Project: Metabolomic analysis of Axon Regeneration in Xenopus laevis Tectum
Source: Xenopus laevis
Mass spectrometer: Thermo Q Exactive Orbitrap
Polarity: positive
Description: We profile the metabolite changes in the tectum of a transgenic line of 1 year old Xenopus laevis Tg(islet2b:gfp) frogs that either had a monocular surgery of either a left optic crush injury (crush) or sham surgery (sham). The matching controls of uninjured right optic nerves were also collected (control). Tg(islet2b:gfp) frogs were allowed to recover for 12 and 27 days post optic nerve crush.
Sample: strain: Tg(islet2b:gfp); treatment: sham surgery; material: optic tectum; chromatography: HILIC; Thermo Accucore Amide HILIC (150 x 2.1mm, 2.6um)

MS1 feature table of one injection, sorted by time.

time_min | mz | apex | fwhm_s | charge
5.25 | 130.1589 | 5.2e5 | 5 | 1
5.25 | 106.9508 | 5.0e5 | 5 | -
5.25 | 104.0786 | 4.9e5 | 6 | -
5.25 | 104.0958 | 4.8e5 | 3 | -
5.25 | 172.9795 | 4.7e5 | 4 | -
5.25 | 104.1132 | 4.7e5 | 8 | -
5.25 | 298.3098 | 4.6e5 | 4 | 1
5.25 | 176.1642 | 4.3e5 | 4 | -
5.25 | 217.1043 | 4.2e5 | 5 | -
5.25 | 182.0857 | 4.2e5 | 5 | -
5.25 | 91.1137 | 4.0e5 | 4 | -
5.25 | 114.1278 | 3.5e5 | 5 | 1
5.25 | 96.9222 | 3.5e5 | 4 | -
5.25 | 86.0969 | 3.4e5 | 5 | -
5.25 | 242.9249 | 3.4e5 | 5 | -
5.25 | 215.1250 | 3.4e5 | 5 | -
5.25 | 760.5836 | 3.3e5 | 5 | 1
5.25 | 313.1978 | 3.2e5 | 5 | 1
5.25 | 732.5521 | 3.1e5 | 5 | 1
5.25 | 182.1901 | 2.7e5 | 5 | -
5.25 | 174.9377 | 2.7e5 | 5 | -
5.25 | 265.1112 | 2.6e5 | 5 | -
5.25 | 120.1020 | 2.6e5 | 5 | -
5.25 | 278.0666 | 2.4e5 | 5 | -
5.25 | 134.1174 | 2.4e5 | 4 | -
5.25 | 88.1126 | 2.1e5 | 4 | -
5.25 | 144.1017 | 1.9e5 | 5 | -
5.25 | 300.3255 | 1.9e5 | 5 | -
5.25 | 85.0765 | 1.8e5 | 4 | -
5.25 | 233.1743 | 1.8e5 | 5 | -
5.25 | 188.9533 | 1.6e5 | 5 | -
5.25 | 216.9223 | 1.6e5 | 5 | -
5.25 | 130.0974 | 1.5e5 | 5 | -
5.25 | 289.1406 | 1.4e5 | 4 | -
5.25 | 182.0810 | 1.4e5 | 5 | -
5.25 | 124.0757 | 1.4e5 | 5 | -
5.25 | 232.8961 | 1.4e5 | 5 | -
5.25 | 360.3616 | 1.3e5 | 5 | -
5.25 | 98.9193 | 1.3e5 | 6 | -
5.25 | 167.1540 | 1.3e5 | 6 | -
5.25 | 200.0228 | 1.2e5 | 5 | -
5.25 | 261.1303 | 1.1e5 | 5 | -
5.25 | 157.0970 | 1.1e5 | 6 | -
5.25 | 120.9662 | 1.1e5 | 6 | -
5.25 | 256.9405 | 1.1e5 | 5 | -
5.25 | 75.0940 | 9.6e4 | 4 | -
5.25 | 137.0456 | 9.4e4 | 6 | -
5.25 | 291.2160 | 9.1e4 | 5 | -
5.25 | 164.1280 | 8.9e4 | 6 | -
5.25 | 243.0988 | 8.6e4 | 5 | -
5.25 | 186.9951 | 8.4e4 | 4 | -
5.25 | 148.9352 | 8.1e4 | 4 | -
5.25 | 199.0008 | 8.0e4 | 5 | -
5.25 | 782.5660 | 7.7e4 | 6 | 1
5.25 | 131.0814 | 7.6e4 | 5 | -
5.25 | 227.1250 | 7.5e4 | 5 | -
5.25 | 641.3649 | 7.5e4 | 6 | -
5.25 | 331.2083 | 7.4e4 | 4 | -
5.25 | 104.7048 | 7.3e4 | 4 | -
5.25 | 169.1332 | 7.3e4 | 5 | -
5.25 | 109.0761 | 7.1e4 | 5 | -
5.25 | 230.9380 | 7.1e4 | 4 | -
5.25 | 190.9116 | 7.1e4 | 5 | -
5.30 | 82.0530 | 2.6e5 | 4 | -
5.37 | 82.0530 | 2.1e5 | 3 | -
5.46 | 81.0452 | 1.1e6 | 4 | 1
5.46 | 95.0607 | 1.1e6 | 4 | 1
5.46 | 240.9666 | 9.8e5 | 4 | -
5.46 | 144.9819 | 9.6e5 | 5 | 1
5.46 | 100.1124 | 9.0e5 | 4 | 1
5.46 | 102.1281 | 8.6e5 | 4 | 1
5.46 | 123.0791 | 8.0e5 | 4 | 1
5.46 | 116.0707 | 7.4e5 | 4 | 1
5.46 | 116.1071 | 7.3e5 | 4 | 1
5.46 | 273.1666 | 7.1e5 | 4 | 1
5.46 | 217.1043 | 6.8e5 | 4 | 1
5.46 | 255.1561 | 6.7e5 | 4 | 1
5.46 | 203.2227 | 6.5e5 | 4 | 1
5.46 | 111.0918 | 6.2e5 | 4 | 1
5.46 | 215.1250 | 5.7e5 | 4 | 1
5.46 | 106.0864 | 5.6e5 | 4 | -
5.46 | 122.0812 | 5.3e5 | 4 | 1
5.46 | 97.0400 | 4.8e5 | 4 | 1
5.46 | 118.0863 | 4.7e5 | 4 | -
5.46 | 88.0762 | 4.6e5 | 4 | 1
5.46 | 132.1018 | 4.4e5 | 4 | -
5.46 | 182.0857 | 4.4e5 | 4 | -
5.46 | 308.9538 | 4.1e5 | 4 | 1
5.46 | 80.9484 | 4.0e5 | 4 | -
5.46 | 202.1798 | 3.9e5 | 4 | 1
5.46 | 125.1073 | 3.8e5 | 4 | 1
5.46 | 242.9249 | 3.8e5 | 4 | -
5.46 | 256.2993 | 3.7e5 | 4 | 1
5.46 | 304.2992 | 3.6e5 | 4 | 1
5.46 | 196.2057 | 3.4e5 | 4 | 1
5.46 | 82.0531 | 3.4e5 | 3 | -
5.46 | 313.1978 | 3.4e5 | 4 | 1
5.46 | 298.3098 | 3.3e5 | 4 | 1
5.46 | 130.1589 | 3.3e5 | 4 | 1
5.46 | 222.1695 | 3.2e5 | 4 | 1
5.46 | 97.0764 | 3.0e5 | 3 | -
5.46 | 106.9508 | 2.9e5 | 4 | -
5.46 | 216.9223 | 2.8e5 | 4 | -
5.46 | 135.0027 | 2.7e5 | 4 | -
5.46 | 90.0918 | 2.7e5 | 4 | -
5.46 | 332.3304 | 2.6e5 | 4 | 1
5.46 | 174.9377 | 2.3e5 | 4 | -
5.46 | 196.1441 | 2.3e5 | 4 | -
5.46 | 114.1278 | 2.3e5 | 4 | -
5.46 | 182.1900 | 2.0e5 | 4 | 1
5.46 | 250.2007 | 1.9e5 | 4 | 1
5.46 | 158.1537 | 1.9e5 | 4 | 1
5.46 | 102.0553 | 1.7e5 | 5 | -
5.46 | 322.9695 | 1.7e5 | 4 | -
5.46 | 173.0782 | 1.7e5 | 4 | -
5.46 | 323.2242 | 1.7e5 | 4 | -
5.46 | 126.1025 | 1.7e5 | 4 | -
5.46 | 176.1642 | 1.6e5 | 4 | -
5.46 | 318.2915 | 1.6e5 | 4 | 1
5.46 | 256.9405 | 1.6e5 | 4 | -
5.46 | 186.9950 | 1.5e5 | 4 | -
5.46 | 254.9822 | 1.5e5 | 4 | -
5.46 | 760.5838 | 1.4e5 | 4 | 1
5.46 | 120.1020 | 1.4e5 | 4 | -
5.46 | 121.9744 | 1.3e5 | 4 | -
5.46 | 278.0665 | 1.3e5 | 4 | 2
5.46 | 150.0581 | 1.3e5 | 4 | -
5.46 | 188.0890 | 1.3e5 | 4 | -
5.46 | 265.1112 | 1.3e5 | 4 | -
5.46 | 82.9454 | 1.3e5 | 5 | -
5.46 | 188.9533 | 1.2e5 | 4 | -
5.46 | 144.1017 | 1.2e5 | 5 | -
5.46 | 134.1175 | 1.1e5 | 4 | -
5.46 | 732.5523 | 1.1e5 | 4 | 1
5.46 | 261.1303 | 1.1e5 | 4 | -
5.46 | 301.2843 | 1.1e5 | 4 | -
5.46 | 137.1185 | 1.1e5 | 4 | -
5.46 | 194.1173 | 1.1e5 | 4 | -
5.46 | 230.9378 | 1.1e5 | 4 | -
5.46 | 329.3155 | 1.0e5 | 4 | -
5.46 | 279.0927 | 1.0e5 | 4 | 1
5.46 | 233.0781 | 9.7e4 | 4 | -
5.46 | 69.0454 | 9.6e4 | 4 | -
5.46 | 300.3254 | 9.5e4 | 4 | 1
5.46 | 141.1020 | 9.4e4 | 4 | -
5.46 | 251.1848 | 9.2e4 | 4 | -
5.46 | 212.1487 | 8.9e4 | 4 | -
5.46 | 148.9351 | 8.8e4 | 4 | -
5.46 | 782.5654 | 8.5e4 | 12 | 1
5.46 | 233.1743 | 8.3e4 | 5 | -
5.46 | 120.9662 | 8.3e4 | 5 | -
5.46 | 305.1564 | 8.3e4 | 4 | -
5.46 | 148.1330 | 8.2e4 | 4 | -
5.46 | 195.1224 | 8.0e4 | 4 | -
5.46 | 130.0974 | 7.8e4 | 5 | -
5.46 | 196.0036 | 7.7e4 | 4 | -
5.46 | 141.1384 | 7.4e4 | 4 | -
5.46 | 182.0809 | 7.4e4 | 4 | -
5.46 | 157.0969 | 7.2e4 | 4 | -
5.46 | 271.1300 | 7.0e4 | 4 | -
5.51 | 104.1356 | 1.5e5 | 8 | -
5.51 | 104.1142 | 9.4e4 | 9 | -
5.51 | 104.0801 | 7.9e4 | 7 | -
5.53 | 75.1004 | 6.8e5 | 5 | -
5.53 | 118.1227 | 6.2e5 | 5 | -
5.53 | 294.9383 | 4.2e5 | 5 | -
5.53 | 111.0918 | 3.7e5 | 5 | -
5.53 | 81.0453 | 3.1e5 | 6 | -
5.53 | 256.2993 | 3.0e5 | 5 | 1
5.53 | 116.1071 | 3.0e5 | 5 | -
5.53 | 215.1250 | 2.8e5 | 5 | -
5.53 | 304.2992 | 2.5e5 | 5 | -
5.53 | 97.0764 | 2.4e5 | 5 | -
5.53 | 376.9410 | 2.3e5 | 5 | 1
5.53 | 196.2057 | 2.2e5 | 5 | 1
5.53 | 298.3098 | 1.9e5 | 5 | 1
5.53 | 332.3303 | 1.9e5 | 5 | 1
5.53 | 199.9899 | 1.3e5 | 5 | -
5.53 | 80.9484 | 1.2e5 | 5 | -
5.53 | 318.2914 | 1.2e5 | 5 | 1
5.53 | 444.9284 | 1.2e5 | 5 | -
5.53 | 88.1126 | 1.0e5 | 5 | -
5.53 | 176.1642 | 1.0e5 | 5 | -
5.53 | 310.9121 | 9.5e4 | 5 | -
5.53 | 126.1025 | 8.8e4 | 5 | -
5.53 | 227.1248 | 8.5e4 | 5 | -
5.53 | 120.1020 | 7.5e4 | 5 | -
5.53 | 85.0765 | 7.3e4 | 4 | -
5.54 | 144.9819 | 7.2e5 | 5 | 1
5.54 | 273.1665 | 5.9e5 | 5 | -
5.54 | 203.2227 | 4.7e5 | 5 | -
5.54 | 116.0707 | 4.4e5 | 5 | -
5.54 | 255.1561 | 4.4e5 | 5 | 1
5.54 | 122.0812 | 4.3e5 | 4 | 1
5.54 | 217.1042 | 3.9e5 | 5 | 1
5.54 | 102.0917 | 2.8e5 | 6 | 1
5.54 | 146.0185 | 2.1e5 | 4 | -
5.54 | 362.9254 | 2.1e5 | 5 | -
5.54 | 86.0969 | 2.0e5 | 4 | -
5.54 | 322.9694 | 1.6e5 | 5 | -
